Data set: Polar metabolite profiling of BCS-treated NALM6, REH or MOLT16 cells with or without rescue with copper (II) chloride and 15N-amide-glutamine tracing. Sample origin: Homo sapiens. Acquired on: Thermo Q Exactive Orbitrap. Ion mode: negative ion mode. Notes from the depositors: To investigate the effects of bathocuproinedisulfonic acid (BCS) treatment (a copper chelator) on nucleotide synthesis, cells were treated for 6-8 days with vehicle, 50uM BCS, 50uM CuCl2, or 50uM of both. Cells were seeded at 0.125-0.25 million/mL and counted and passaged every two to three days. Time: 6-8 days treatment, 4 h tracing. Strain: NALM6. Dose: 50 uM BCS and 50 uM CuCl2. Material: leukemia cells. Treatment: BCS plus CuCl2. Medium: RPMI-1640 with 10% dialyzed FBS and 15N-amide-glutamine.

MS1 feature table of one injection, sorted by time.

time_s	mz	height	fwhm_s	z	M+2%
289	380.986	2.1e6	11	-	-
289	155.978	1.9e6	20	-	-
289	198.987	1.5e6	20	-	-
291	335.017	1.2e6	4	-	-
291	138.993	3.2e6	9	-	-
291	206.991	2.7e6	41	-	-
291	140.992	2.7e6	10	-	-
291	129.021	2.2e6	7	-	-
291	199.992	2.0e6	9	-	-
291	247.978	1.9e6	9	-	-
291	257.935	1.9e6	14	-	-
291	258.012	1.6e6	9	-	-
291	275.013	1.4e6	15	-	-
291	230.080	1.2e6	10	-	-
291	230.975	1.1e6	6	-	-
291	236.969	8.6e5	4	-	-
291	154.049	8.4e5	10	-	-
292	202.988	2.9e6	54	-	-
292	139.024	2.7e6	16	-	-
292	153.990	2.5e6	6	-	-
292	154.998	2.3e6	6	-	-
292	150.003	9.8e5	6	-	-
292	243.991	9.6e5	4	-	-
294	200.014	2.6e6	44	-	-
294	152.985	2.3e6	9	-	-
294	243.985	2.3e6	17	-	-
294	176.985	2.0e6	6	-	-
294	246.985	2.0e6	8	-	-
294	141.986	1.4e6	9	-	-
294	367.007	1.2e6	12	-	-
295	198.015	2.3e6	12	-	-
295	140.052	1.5e6	15	-	-
295	227.012	1.2e6	6	-	-
298	257.952	1.9e6	13	-	-
298	108.004	1.2e6	7	-	-
300	257.939	1.5e6	4	-	-
301	261.222	1.0e6	7	-	-
301	258.012	2.0e6	15	-	-
304	257.948	1.8e6	9	-	-
304	260.097	1.0e6	9	-	-
304	230.975	5.2e5	7	-	-
305	229.975	1.9e6	9	-	-
305	215.988	2.2e6	13	-	-
305	208.974	1.9e6	7	-	-
305	146.008	1.6e6	9	-	-
305	309.993	1.4e6	4	-	-
305	129.021	1.3e6	6	-	-
307	184.024	2.9e6	15	-	-
307	261.991	2.7e6	6	-	-
307	126.970	2.6e6	6	-	-
307	286.972	1.8e6	16	-	-
307	306.971	1.7e6	7	-	-
307	227.011	1.2e6	7	-	-
308	207.983	2.9e6	15	-	-
308	242.005	9.8e5	7	-	-
310	257.956	3.1e6	9	-	-
310	228.009	2.4e6	13	-	-
310	246.970	1.4e6	3	-	-
311	82.996	2.2e6	6	-	-
311	153.990	2.0e6	9	-	-
311	259.963	1.9e6	12	-	-
311	275.013	9.3e5	10	-	-
312	262.989	2.6e6	9	-	-
313	395.008	2.8e6	19	-	-
313	364.991	2.6e6	6	-	-
313	335.017	2.2e6	8	-	-
313	258.016	1.8e6	8	-	-
313	307.131	1.7e6	10	-	-
313	259.869	1.7e6	16	-	-
313	428.933	1.7e6	7	-	-
313	140.052	1.2e6	6	-	-
313	310.978	1.0e6	6	-	-
314	188.985	3.1e6	13	-	-
314	147.031	2.0e6	12	-	-
314	625.949	2.0e6	6	-	-
314	263.972	1.6e6	13	-	-
316	138.944	2.3e6	17	-	-
316	154.997	2.2e6	17	-	-
316	309.993	1.6e6	9	-	-
316	380.986	1.6e6	8	-	-
317	261.222	9.6e5	9	-	-
320	230.995	2.2e6	5	-	-
320	310.977	1.5e6	7	-	-
321	138.982	3.2e6	7	-	-
321	176.985	1.8e6	15	-	-
321	141.986	1.6e6	6	-	-
323	395.015	2.0e6	7	-	-
323	212.019	2.7e6	23	-	-
323	241.975	2.5e6	18	-	-
323	257.933	1.8e6	4	-	-
323	258.016	1.7e6	4	-	-
323	286.972	1.5e6	6	-	-
323	302.015	1.2e6	23	-	-
324	230.996	9.4e5	7	-	-
324	258.025	2.5e6	4	-	-
324	246.985	2.5e6	4	-	-
324	215.988	2.3e6	6	-	-
324	139.024	2.1e6	6	-	-
324	170.993	1.9e6	7	-	-
324	197.007	1.8e6	6	-	-
